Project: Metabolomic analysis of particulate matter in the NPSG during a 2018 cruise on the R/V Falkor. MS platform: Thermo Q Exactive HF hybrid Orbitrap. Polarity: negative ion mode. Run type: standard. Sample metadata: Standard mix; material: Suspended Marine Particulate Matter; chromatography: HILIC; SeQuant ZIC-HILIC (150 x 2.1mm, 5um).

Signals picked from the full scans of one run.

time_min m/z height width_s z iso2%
14.63 227.280 1.9e5 17 - -
14.64 339.904 4.0e5 8 - -
14.64 560.877 1.5e5 31 - -
14.64 85.028 1.3e5 19 - -
14.64 72.992 1.3e5 4 - -
14.64 105.935 1.2e5 46 - -
14.64 150.959 1.1e5 20 - -
14.66 92.049 9.9e4 12 - -
14.67 156.942 1.3e5 21 - -
14.67 233.191 1.2e5 20 - -
14.69 61.027 2.9e5 17 - -
14.69 105.959 9.9e4 7 - -
14.72 96.056 1.6e5 4 - -
14.74 160.892 2.0e5 41 - -
14.75 186.933 1.2e5 9 - -
14.77 60.979 1.7e5 37 - -
14.80 237.871 2.6e5 38 - -
14.80 242.873 1.9e5 32 - -
14.81 61.003 2.4e5 13 - -
14.81 114.019 1.8e5 12 - -
14.81 236.870 1.7e5 37 - -
14.81 152.046 1.6e5 19 - -
14.81 165.078 1.3e5 15 - -
14.81 113.035 1.2e5 8 - -
14.83 148.051 7.8e5 14 - -
14.83 120.056 7.4e5 4 - -
14.83 131.035 7.2e5 5 - -
14.83 134.035 5.9e5 4 - -
14.83 136.051 5.8e5 6 - -
14.83 121.051 5.6e5 5 - -
14.83 90.009 4.1e5 5 - -
14.83 60.869 3.9e5 9 - -
14.83 159.067 3.8e5 4 - -
14.83 189.078 3.6e5 9 - -
14.83 110.035 3.4e5 5 - -
14.83 93.008 3.3e5 5 - -
14.83 175.062 3.3e5 4 - -
14.83 147.067 3.1e5 5 - -
14.83 121.040 3.1e5 5 - -
14.83 111.055 2.8e5 9 - -
